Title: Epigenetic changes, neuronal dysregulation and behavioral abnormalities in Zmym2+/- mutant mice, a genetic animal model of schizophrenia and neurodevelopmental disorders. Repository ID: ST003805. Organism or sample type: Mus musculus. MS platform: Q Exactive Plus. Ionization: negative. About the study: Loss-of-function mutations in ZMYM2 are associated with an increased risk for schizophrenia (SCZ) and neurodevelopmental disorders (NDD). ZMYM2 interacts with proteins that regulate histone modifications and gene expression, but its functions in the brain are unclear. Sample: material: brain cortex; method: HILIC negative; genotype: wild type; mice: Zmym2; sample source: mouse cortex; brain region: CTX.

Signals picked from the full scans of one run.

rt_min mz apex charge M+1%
11.98 78.959 2.1e5 - -
11.99 122.976 3.1e5 - -
11.99 96.970 2.0e5 - -
11.99 154.941 1.4e5 - -
12.00 76.970 1.2e6 - -
12.00 172.964 1.9e5 - -
12.01 89.024 1.3e6 - -
12.01 73.030 1.9e5 - -
12.02 76.970 1.3e6 - -
12.02 78.959 1.9e5 - -
12.02 96.970 1.7e5 - -
12.04 89.024 1.3e6 - -
12.05 73.030 2.0e5 - -
12.06 396.866 4.9e5 - -
12.06 130.087 1.4e5 - -
12.06 96.960 3.4e5 - -
12.06 172.951 2.0e5 - -
12.07 76.970 1.3e6 - -
12.07 73.030 2.0e5 - -
12.07 96.970 1.9e5 - -
12.07 395.870 1.4e5 - -
12.09 122.976 3.6e5 - -
12.09 73.030 2.0e5 - -
12.10 337.899 3.0e5 - -
12.10 172.951 2.0e5 - -
12.13 78.959 2.2e5 - -
12.13 122.976 3.4e5 - -
12.13 96.970 1.8e5 - -
12.13 397.866 1.5e5 - -
12.13 76.970 1.4e6 - -
12.14 89.024 1.4e6 - -
12.14 78.959 2.1e5 - -
12.15 96.960 3.8e5 - -
12.15 140.987 2.6e5 - -
12.15 73.030 1.9e5 - -
12.16 78.959 2.0e5 - -
12.16 89.024 1.3e6 - -
12.19 76.970 1.4e6 - -
12.22 89.024 1.3e6 - -
12.22 76.970 1.1e6 - -
12.23 122.976 3.1e5 - -
12.23 73.030 2.0e5 - -
12.23 78.959 1.9e5 - -
12.23 172.950 1.8e5 - -
12.23 96.970 1.7e5 - -
12.23 154.954 1.4e5 - -
12.25 89.024 1.2e6 - -
12.26 122.976 3.6e5 - -
12.26 172.966 2.0e5 - -
12.26 96.970 1.8e5 - -
12.26 534.810 1.3e5 - -
12.27 89.024 1.2e6 - -
12.27 73.030 2.0e5 - -
12.27 76.970 1.3e6 - -
12.28 130.087 1.4e5 - -
12.30 172.951 1.9e5 - -
12.30 172.964 2.0e5 - -
12.30 73.030 1.9e5 - -
12.32 94.981 1.4e6 - -
12.32 76.970 1.3e6 - -
12.33 122.976 3.7e5 - -
12.35 172.966 2.1e5 - -
12.35 73.030 1.8e5 - -
12.35 76.970 1.2e6 - -
12.37 140.987 2.8e5 - -
12.37 172.951 2.1e5 - -
12.39 310.903 1.2e6 - -
12.39 96.960 3.6e5 - -
12.39 474.843 2.5e5 - -
12.39 312.899 1.9e5 - -
12.39 96.970 1.7e5 - -
12.39 491.802 1.4e5 - -
12.39 156.944 1.6e6 - -
12.39 136.937 2.9e5 - -
12.39 172.951 2.0e5 - -
12.39 509.813 1.7e5 - -
12.40 76.970 1.5e6 - -
12.40 73.030 2.3e5 - -
12.41 73.030 1.7e5 - -
12.43 122.976 3.4e5 - -
12.43 413.825 3.1e5 - -
12.43 78.959 2.0e5 - -
12.43 628.749 1.7e5 - -
12.43 130.087 1.3e5 - -
12.44 89.024 1.4e6 - -
12.45 76.970 1.3e6 - -
12.46 172.964 1.8e5 - -
12.46 156.944 1.4e6 - -
12.46 96.960 2.6e5 - -
12.46 78.959 1.9e5 - -
12.47 89.024 1.2e6 - -
12.48 96.970 1.9e5 - -
12.49 76.970 1.4e6 - -
12.49 136.937 2.6e5 - -
12.49 172.951 1.7e5 - -
12.50 130.087 1.3e5 - -
12.52 122.976 3.2e5 - -
12.52 94.981 1.5e6 - -
12.52 76.970 1.4e6 - -
12.52 172.951 2.0e5 - -
12.53 73.030 1.9e5 - -
12.53 154.942 1.4e5 - -
12.54 154.953 1.3e5 - -
12.55 94.981 1.4e6 - -
12.56 76.970 1.3e6 - -
12.56 122.976 3.9e5 - -
12.57 96.960 4.0e5 - -
12.57 172.951 2.3e5 - -
12.57 96.970 2.2e5 - -
12.57 78.959 2.1e5 - -
12.57 172.951 2.0e5 - -
12.57 76.970 1.2e6 - -
12.59 73.030 2.0e5 - -
12.59 172.951 1.8e5 - -
12.60 89.024 1.3e6 - -
12.60 76.970 1.2e6 - -
12.61 172.964 2.0e5 - -
12.61 78.959 1.9e5 - -
12.61 96.970 1.8e5 - -
12.62 73.030 2.1e5 - -
12.62 76.970 1.2e6 - -
12.63 154.954 1.4e5 - -
12.66 94.981 1.4e6 - -
12.66 96.960 3.3e5 - -
12.67 94.981 1.4e6 - -
12.67 96.970 1.8e5 - -
12.68 78.959 1.9e5 - -
12.69 73.030 1.9e5 - -
12.69 76.970 1.2e6 - -
12.69 172.951 1.9e5 - -
12.70 508.813 4.5e5 - -
12.70 88.988 4.1e5 - -
12.70 140.986 2.8e5 - -
12.71 130.087 1.5e5 - -
12.71 122.976 3.4e5 - -
12.73 89.024 1.2e6 - -
12.75 76.970 1.2e6 - -
12.75 96.970 1.8e5 - -
12.75 371.869 5.9e5 - -
12.75 96.960 3.3e5 - -
12.76 156.944 1.5e6 - -
12.76 89.024 1.2e6 - -
12.76 122.976 3.5e5 - -
12.76 136.937 3.1e5 - -
12.76 140.987 2.8e5 - -
12.76 163.986 2.7e5 - -
12.76 172.951 2.0e5 - -
12.76 78.959 1.9e5 - -
12.76 172.966 2.0e5 - -
12.76 76.970 1.3e6 - -
12.76 73.030 2.0e5 - -
12.79 136.937 2.7e5 - -
12.79 89.025 1.0e6 - -
12.79 96.970 1.6e5 - -
12.80 94.981 1.5e6 - -
12.80 122.976 3.2e5 - -
12.83 172.951 1.9e5 - -
12.83 73.030 1.8e5 - -
12.84 154.941 1.5e5 - -
12.84 76.970 1.5e6 - -
12.84 94.981 1.4e6 - -
12.84 89.024 1.2e6 - -
12.84 73.029 1.7e5 - -
12.87 89.024 1.1e6 - -
12.87 122.976 3.2e5 - -
12.88 76.970 1.2e6 - -
12.89 89.024 1.3e6 - -
12.89 552.766 1.4e5 - -
12.89 156.944 1.4e6 - -
12.89 352.859 1.3e6 1 26
12.89 490.803 3.8e5 - -
12.89 172.950 2.1e5 - -
12.89 431.836 2.1e5 - -
12.89 551.769 1.5e5 - -
12.89 294.896 1.5e5 - -
12.90 136.937 4.0e5 - -
12.90 96.960 3.4e5 - -
12.90 96.970 1.7e5 - -
12.90 73.030 1.7e5 - -
12.90 154.954 1.3e5 - -
12.92 172.965 2.0e5 - -
12.93 122.976 2.9e5 - -
12.94 73.030 2.0e5 - -
12.95 94.981 1.5e6 - -
12.95 76.970 1.3e6 - -
12.95 89.024 1.2e6 - -
12.95 172.966 2.1e5 - -
12.96 122.976 3.3e5 - -
12.98 136.937 3.1e5 - -
12.98 172.951 2.0e5 - -
12.98 96.970 1.7e5 - -
12.99 89.024 1.1e6 - -
12.99 122.976 3.4e5 - -
13.00 96.960 3.2e5 - -
13.00 292.946 1.9e5 - -
13.00 78.959 1.8e5 - -
13.00 154.941 1.5e5 - -
13.02 76.970 1.4e6 - -
13.02 73.030 1.7e5 - -
13.03 89.024 1.2e6 - -
